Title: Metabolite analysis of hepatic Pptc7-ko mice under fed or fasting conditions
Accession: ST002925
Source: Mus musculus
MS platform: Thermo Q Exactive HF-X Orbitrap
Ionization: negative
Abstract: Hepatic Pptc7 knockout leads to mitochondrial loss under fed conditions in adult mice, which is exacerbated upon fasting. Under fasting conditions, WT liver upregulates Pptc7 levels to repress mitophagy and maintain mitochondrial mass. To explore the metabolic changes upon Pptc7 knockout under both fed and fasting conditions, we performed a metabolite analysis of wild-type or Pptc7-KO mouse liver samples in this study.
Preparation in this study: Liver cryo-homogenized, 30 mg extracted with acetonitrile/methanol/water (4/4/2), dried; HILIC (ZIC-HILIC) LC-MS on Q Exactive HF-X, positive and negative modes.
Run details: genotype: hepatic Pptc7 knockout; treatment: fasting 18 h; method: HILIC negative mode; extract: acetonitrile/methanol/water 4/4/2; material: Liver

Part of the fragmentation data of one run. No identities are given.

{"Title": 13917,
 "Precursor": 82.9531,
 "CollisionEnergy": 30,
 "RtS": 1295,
 "peak_list": [[66.9581,4],[82.9531,100]]}

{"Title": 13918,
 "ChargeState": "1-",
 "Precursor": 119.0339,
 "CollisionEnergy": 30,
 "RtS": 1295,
 "peak_list": [[53.8773,71],[56.2445,81],[67.7508,91],[70.3024,96],[85.8806,100],[95.8531,93]]}

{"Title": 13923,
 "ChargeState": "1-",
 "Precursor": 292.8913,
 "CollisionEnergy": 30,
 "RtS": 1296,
 "peak_list": [[232.9242,18],[274.8807,100],[292.8912,25]]}

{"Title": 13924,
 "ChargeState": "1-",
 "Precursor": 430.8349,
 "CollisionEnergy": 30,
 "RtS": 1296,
 "peak_list": [[412.8247,100]]}

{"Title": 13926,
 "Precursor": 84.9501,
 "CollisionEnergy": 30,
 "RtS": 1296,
 "peak_list": [[68.9551,3],[84.9501,100]]}

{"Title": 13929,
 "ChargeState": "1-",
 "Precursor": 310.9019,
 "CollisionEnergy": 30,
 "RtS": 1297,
 "peak_list": [[274.8807,100],[292.8913,55]]}

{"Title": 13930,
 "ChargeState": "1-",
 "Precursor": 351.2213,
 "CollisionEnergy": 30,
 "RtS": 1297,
 "peak_list": [[116.9275,43],[143.1219,3],[255.2327,100],[274.8808,18],[292.8916,18],[314.8731,5],[332.8458,8]]}

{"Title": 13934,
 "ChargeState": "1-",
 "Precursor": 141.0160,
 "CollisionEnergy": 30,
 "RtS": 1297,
 "peak_list": [[59.0128,100],[63.0708,16],[79.1146,15],[88.9882,17],[129.9384,17]]}

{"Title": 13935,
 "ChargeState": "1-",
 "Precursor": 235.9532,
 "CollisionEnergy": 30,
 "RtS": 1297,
 "peak_list": [[61.9873,100]]}

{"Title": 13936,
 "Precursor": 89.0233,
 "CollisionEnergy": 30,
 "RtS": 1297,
 "peak_list": [[71.0127,3],[87.0076,2],[87.0139,1],[89.0234,100]]}

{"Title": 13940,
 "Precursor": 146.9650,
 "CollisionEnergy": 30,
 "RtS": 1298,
 "peak_list": [[51.9543,8],[58.0082,9],[61.9872,100],[70.0813,8],[95.0285,10],[97.8874,9],[113.1413,8]]}

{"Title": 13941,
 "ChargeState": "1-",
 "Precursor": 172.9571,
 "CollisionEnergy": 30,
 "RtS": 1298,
 "peak_list": [[154.9465,100],[172.9572,14]]}

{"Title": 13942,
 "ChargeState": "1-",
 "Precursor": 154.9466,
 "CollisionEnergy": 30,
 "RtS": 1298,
 "peak_list": [[59.0127,100],[154.9466,18]]}

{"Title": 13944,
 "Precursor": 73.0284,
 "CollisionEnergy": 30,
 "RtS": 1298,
 "peak_list": [[72.9879,1],[72.9919,1],[73.0284,100],[73.0680,1]]}

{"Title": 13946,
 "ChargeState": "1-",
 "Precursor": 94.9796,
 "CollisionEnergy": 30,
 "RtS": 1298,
 "peak_list": [[76.9690,100],[94.9796,31]]}

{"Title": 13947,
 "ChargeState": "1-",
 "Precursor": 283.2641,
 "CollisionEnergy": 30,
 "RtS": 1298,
 "peak_list": [[282.9558,1],[283.2641,100]]}

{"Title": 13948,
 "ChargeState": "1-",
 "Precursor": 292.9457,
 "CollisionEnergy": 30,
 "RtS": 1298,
 "peak_list": [[232.9243,18],[274.8807,100]]}

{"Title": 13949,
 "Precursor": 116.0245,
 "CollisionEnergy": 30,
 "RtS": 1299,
 "peak_list": [[65.0134,3],[89.0134,9],[99.9249,1],[116.0244,100]]}

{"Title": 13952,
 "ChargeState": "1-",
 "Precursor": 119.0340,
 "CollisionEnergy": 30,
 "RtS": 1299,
 "peak_list": [[50.5277,86],[54.4623,84],[56.2836,82],[57.7464,100],[72.1995,86],[93.9795,81]]}

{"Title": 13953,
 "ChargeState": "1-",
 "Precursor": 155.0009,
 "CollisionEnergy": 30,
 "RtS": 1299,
 "peak_list": [[59.0127,100]]}

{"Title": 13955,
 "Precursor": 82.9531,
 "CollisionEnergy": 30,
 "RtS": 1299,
 "peak_list": [[66.9581,4],[82.9531,100]]}

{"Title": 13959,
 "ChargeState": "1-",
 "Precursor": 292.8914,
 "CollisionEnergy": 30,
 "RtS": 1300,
 "peak_list": [[232.9244,17],[274.8808,100],[292.8914,25]]}

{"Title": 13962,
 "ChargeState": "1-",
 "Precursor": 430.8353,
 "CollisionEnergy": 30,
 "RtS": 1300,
 "peak_list": [[412.8248,100]]}

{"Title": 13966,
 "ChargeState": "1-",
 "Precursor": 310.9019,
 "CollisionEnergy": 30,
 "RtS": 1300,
 "peak_list": [[274.8808,100],[292.8914,58]]}

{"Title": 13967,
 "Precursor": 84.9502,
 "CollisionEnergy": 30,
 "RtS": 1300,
 "peak_list": [[68.9551,3],[84.9501,100]]}

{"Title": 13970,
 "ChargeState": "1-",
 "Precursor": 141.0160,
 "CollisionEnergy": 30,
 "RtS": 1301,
 "peak_list": [[59.0127,100],[75.8863,27],[133.8815,20]]}

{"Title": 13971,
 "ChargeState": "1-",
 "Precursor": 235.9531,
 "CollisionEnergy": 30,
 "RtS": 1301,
 "peak_list": [[61.9872,100]]}

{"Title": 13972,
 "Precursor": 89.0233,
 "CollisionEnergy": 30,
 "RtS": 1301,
 "peak_list": [[71.0129,2],[77.5056,1],[87.0078,3],[89.0235,100]]}

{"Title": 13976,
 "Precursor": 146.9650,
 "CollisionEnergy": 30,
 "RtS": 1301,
 "peak_list": [[55.0496,9],[61.9872,100],[74.0160,10],[75.9811,9],[134.1552,12]]}

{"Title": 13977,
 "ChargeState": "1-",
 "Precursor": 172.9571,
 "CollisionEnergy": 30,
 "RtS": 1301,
 "peak_list": [[154.9464,100],[172.9571,14]]}

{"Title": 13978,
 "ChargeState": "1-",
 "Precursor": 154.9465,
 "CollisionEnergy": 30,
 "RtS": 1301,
 "peak_list": [[59.0127,100],[154.9464,15]]}

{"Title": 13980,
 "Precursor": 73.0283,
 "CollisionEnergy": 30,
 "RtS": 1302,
 "peak_list": [[65.0301,1],[71.0500,1],[73.0284,100]]}

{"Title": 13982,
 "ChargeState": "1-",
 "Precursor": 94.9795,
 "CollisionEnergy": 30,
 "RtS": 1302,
 "peak_list": [[76.9690,100],[94.9796,31]]}

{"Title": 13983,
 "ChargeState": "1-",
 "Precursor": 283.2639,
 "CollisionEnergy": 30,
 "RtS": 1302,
 "peak_list": [[282.9553,1],[283.2641,100]]}

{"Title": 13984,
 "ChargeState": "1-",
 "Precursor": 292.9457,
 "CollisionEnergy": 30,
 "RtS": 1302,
 "peak_list": [[232.9244,17],[274.8808,100]]}

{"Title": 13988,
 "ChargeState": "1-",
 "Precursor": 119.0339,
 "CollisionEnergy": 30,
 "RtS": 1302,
 "peak_list": [[55.7250,84],[66.2032,84],[68.9346,87],[87.3037,93],[89.5656,100],[100.0237,92]]}

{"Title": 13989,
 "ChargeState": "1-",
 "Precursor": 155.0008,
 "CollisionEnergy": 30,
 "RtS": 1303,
 "peak_list": [[59.0127,100]]}

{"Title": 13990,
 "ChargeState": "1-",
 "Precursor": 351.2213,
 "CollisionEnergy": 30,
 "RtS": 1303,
 "peak_list": [[116.9274,30],[228.1449,6],[255.2325,100],[269.2479,4],[274.8807,15],[292.8907,11],[314.8733,7],[332.8445,7]]}

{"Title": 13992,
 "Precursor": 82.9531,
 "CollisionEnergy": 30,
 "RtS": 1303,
 "peak_list": [[66.9581,3],[82.9530,100]]}

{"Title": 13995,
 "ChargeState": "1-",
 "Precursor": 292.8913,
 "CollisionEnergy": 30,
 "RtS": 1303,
 "peak_list": [[232.9243,16],[274.8807,100],[292.8913,24]]}

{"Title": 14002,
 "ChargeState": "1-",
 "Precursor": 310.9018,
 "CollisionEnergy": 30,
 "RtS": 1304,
 "peak_list": [[274.8808,100],[292.8914,58]]}

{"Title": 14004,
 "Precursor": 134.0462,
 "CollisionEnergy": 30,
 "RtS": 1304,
 "peak_list": [[82.9155,1],[85.0656,1],[92.0245,3],[107.0352,8],[134.0463,100]]}

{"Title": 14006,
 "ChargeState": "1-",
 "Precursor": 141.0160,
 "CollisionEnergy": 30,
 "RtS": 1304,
 "peak_list": [[54.5577,13],[55.3204,12],[56.1638,12],[59.0127,100],[59.2190,14],[61.3397,12],[68.2401,15],[118.6977,15]]}

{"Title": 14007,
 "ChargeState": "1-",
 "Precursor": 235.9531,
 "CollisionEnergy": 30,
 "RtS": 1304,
 "peak_list": [[61.9872,100]]}

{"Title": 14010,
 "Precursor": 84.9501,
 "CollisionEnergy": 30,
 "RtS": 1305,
 "peak_list": [[68.9552,3],[84.9501,100]]}

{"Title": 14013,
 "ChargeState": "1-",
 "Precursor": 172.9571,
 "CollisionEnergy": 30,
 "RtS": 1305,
 "peak_list": [[154.9466,100],[172.9572,14]]}

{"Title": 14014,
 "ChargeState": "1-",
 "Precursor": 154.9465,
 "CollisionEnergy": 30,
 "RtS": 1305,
 "peak_list": [[59.0127,100],[154.9465,14]]}

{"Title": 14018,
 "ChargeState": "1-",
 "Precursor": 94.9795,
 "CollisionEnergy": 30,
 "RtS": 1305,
 "peak_list": [[76.9689,100],[94.9795,32]]}

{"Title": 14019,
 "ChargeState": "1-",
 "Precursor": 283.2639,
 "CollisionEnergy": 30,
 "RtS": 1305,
 "peak_list": [[282.9555,1],[283.2641,100]]}

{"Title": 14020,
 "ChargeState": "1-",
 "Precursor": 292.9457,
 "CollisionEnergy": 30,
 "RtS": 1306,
 "peak_list": [[232.9243,16],[274.8808,100]]}

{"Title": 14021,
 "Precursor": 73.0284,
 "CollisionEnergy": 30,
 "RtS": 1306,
 "peak_list": [[55.0114,1],[68.9669,1],[73.0284,100]]}

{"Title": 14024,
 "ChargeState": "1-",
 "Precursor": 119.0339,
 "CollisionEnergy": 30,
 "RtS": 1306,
 "peak_list": [[55.8810,78],[85.8797,92],[94.0286,100],[104.2258,98]]}

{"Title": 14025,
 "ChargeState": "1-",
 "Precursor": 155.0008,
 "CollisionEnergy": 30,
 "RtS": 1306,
 "peak_list": [[59.0127,100]]}

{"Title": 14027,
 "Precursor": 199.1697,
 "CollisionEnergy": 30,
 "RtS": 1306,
 "peak_list": [[198.9536,2],[198.9874,1],[199.0969,1],[199.1337,7],[199.1697,100]]}

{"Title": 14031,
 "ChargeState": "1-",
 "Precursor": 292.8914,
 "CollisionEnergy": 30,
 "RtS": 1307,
 "peak_list": [[232.9244,16],[274.8809,100],[292.8914,25]]}

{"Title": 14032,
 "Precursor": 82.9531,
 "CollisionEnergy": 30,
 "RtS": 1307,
 "peak_list": [[66.9581,4],[82.9531,100]]}

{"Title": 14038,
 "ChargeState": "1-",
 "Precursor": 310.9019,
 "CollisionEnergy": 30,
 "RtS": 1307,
 "peak_list": [[274.8807,100],[292.8913,57]]}

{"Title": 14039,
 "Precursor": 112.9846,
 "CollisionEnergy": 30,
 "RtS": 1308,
 "peak_list": [[68.9946,100],[83.9862,5],[112.9842,9]]}

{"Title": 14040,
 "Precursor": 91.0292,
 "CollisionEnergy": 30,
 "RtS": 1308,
 "peak_list": [[50.0025,8],[64.0182,2],[77.0801,1],[91.0291,100]]}

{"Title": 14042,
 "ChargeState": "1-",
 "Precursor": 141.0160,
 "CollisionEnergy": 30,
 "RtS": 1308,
 "peak_list": [[56.1486,15],[59.0127,100],[66.1505,15],[71.8791,13],[77.5098,14],[80.3338,13],[91.6618,13],[96.7717,12],[98.6702,15],[107.3568,15],[123.4409,16]]}

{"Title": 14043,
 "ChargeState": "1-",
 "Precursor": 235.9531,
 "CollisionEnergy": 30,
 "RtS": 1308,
 "peak_list": [[61.9872,100]]}

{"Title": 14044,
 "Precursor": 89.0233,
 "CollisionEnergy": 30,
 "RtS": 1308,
 "peak_list": [[62.0024,2],[71.0128,3],[87.0077,2],[89.0233,100]]}

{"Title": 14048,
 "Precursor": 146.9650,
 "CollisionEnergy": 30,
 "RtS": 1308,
 "peak_list": [[54.8845,6],[55.6643,7],[61.9872,100],[72.3668,6],[73.2782,7],[74.9774,6],[81.1443,6],[92.2160,7],[93.0662,6],[116.3408,7],[121.6307,8]]}

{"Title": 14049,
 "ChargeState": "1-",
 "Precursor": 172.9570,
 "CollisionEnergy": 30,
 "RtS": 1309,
 "peak_list": [[154.9465,100],[172.9571,14]]}

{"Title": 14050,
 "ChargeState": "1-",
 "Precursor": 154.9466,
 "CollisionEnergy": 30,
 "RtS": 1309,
 "peak_list": [[59.0127,100],[154.9465,13]]}

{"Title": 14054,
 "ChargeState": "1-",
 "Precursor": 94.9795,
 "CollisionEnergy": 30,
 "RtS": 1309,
 "peak_list": [[76.9690,100],[94.9796,31]]}

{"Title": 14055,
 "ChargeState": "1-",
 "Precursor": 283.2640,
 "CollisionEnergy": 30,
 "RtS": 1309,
 "peak_list": [[282.9565,1],[283.2641,100]]}

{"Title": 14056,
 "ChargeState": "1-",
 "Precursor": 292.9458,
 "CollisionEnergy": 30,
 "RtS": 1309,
 "peak_list": [[232.9244,17],[274.8808,100]]}

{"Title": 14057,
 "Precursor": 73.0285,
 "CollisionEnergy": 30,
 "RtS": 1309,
 "peak_list": [[72.9876,1],[73.0284,100],[73.0681,1]]}

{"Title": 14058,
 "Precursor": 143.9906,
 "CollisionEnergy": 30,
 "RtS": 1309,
 "peak_list": [[57.0061,69],[61.9872,100],[106.0153,79],[106.0615,71],[108.1489,74]]}

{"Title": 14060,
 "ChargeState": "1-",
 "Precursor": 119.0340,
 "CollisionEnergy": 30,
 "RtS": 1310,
 "peak_list": [[56.5707,87],[78.6052,86],[87.1624,100]]}

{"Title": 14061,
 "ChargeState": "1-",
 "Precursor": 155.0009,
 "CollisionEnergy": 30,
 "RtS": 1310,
 "peak_list": [[59.0127,100]]}

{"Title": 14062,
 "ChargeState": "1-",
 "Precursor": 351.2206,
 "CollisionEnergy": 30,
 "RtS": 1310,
 "peak_list": [[116.9275,36],[121.0990,3],[228.1245,3],[228.1359,5],[255.2328,100],[269.2117,6],[269.2479,3],[274.8802,15],[292.8914,19],[305.0996,3],[314.8734,4],[332.8454,10]]}

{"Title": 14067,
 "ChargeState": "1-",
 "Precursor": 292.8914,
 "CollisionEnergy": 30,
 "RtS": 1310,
 "peak_list": [[232.9243,16],[274.8807,100],[292.8913,26]]}

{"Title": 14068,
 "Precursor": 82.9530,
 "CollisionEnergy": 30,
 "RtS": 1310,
 "peak_list": [[66.9581,4],[82.9531,100]]}

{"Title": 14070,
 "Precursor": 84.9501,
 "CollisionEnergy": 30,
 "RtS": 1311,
 "peak_list": [[68.9552,3],[84.9501,100]]}

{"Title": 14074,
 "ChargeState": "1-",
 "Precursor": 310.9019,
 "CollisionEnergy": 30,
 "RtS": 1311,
 "peak_list": [[274.8808,100],[292.8914,60]]}

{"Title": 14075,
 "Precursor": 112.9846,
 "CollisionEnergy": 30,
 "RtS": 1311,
 "peak_list": [[68.9947,100],[112.9843,7]]}

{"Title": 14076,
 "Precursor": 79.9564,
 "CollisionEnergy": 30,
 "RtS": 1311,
 "peak_list": [[51.4173,9],[53.8165,9],[56.2595,7],[59.2864,9],[60.1578,9],[65.3029,9],[73.0908,9],[79.9563,100]]}

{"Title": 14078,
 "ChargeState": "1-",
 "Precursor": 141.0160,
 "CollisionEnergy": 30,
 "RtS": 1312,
 "peak_list": [[51.5104,13],[59.0127,100],[70.7706,12],[73.3938,13],[73.6270,13],[79.4258,12],[79.7785,13],[105.2596,13],[116.0346,13],[117.4100,14],[120.5865,13],[141.0199,28]]}

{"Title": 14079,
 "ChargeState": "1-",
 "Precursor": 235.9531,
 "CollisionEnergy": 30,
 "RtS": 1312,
 "peak_list": [[61.9873,100]]}

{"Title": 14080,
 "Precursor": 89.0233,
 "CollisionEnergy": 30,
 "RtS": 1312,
 "peak_list": [[63.9040,1],[63.9210,1],[71.0127,1],[82.0827,1],[87.0078,2],[89.0234,100]]}

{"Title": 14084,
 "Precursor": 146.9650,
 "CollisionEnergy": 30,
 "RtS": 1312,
 "peak_list": [[61.9873,100],[62.2692,6],[65.9459,5],[66.1974,5],[68.8396,6],[75.5639,5],[77.7443,5],[79.5360,5],[80.4437,5],[91.8152,5],[104.3818,6],[106.0334,6],[137.7861,7]]}

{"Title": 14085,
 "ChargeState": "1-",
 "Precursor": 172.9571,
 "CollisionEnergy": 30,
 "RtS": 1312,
 "peak_list": [[154.9465,100],[172.9572,14]]}

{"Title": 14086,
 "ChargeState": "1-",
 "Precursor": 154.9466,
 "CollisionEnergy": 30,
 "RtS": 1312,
 "peak_list": [[59.0127,100],[154.9465,13]]}

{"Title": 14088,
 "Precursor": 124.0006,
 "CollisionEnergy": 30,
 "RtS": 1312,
 "peak_list": [[76.9398,10],[77.0628,10],[79.9563,100],[94.0574,10]]}

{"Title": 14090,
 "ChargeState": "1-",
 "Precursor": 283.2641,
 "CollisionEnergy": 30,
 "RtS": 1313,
 "peak_list": [[282.9536,1],[283.2640,100]]}

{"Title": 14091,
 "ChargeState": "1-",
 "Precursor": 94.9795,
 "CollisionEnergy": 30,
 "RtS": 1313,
 "peak_list": [[76.9689,100],[94.9796,33]]}

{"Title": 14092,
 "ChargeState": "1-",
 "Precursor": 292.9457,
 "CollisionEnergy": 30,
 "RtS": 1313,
 "peak_list": [[232.9245,17],[274.8809,100]]}

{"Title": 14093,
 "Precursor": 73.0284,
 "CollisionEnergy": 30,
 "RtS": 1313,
 "peak_list": [[72.9879,1],[73.0284,100],[73.0680,1],[73.0698,1]]}

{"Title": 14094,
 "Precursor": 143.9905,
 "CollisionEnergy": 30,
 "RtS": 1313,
 "peak_list": [[61.9873,100],[67.9762,53],[93.1043,47],[138.9910,52]]}
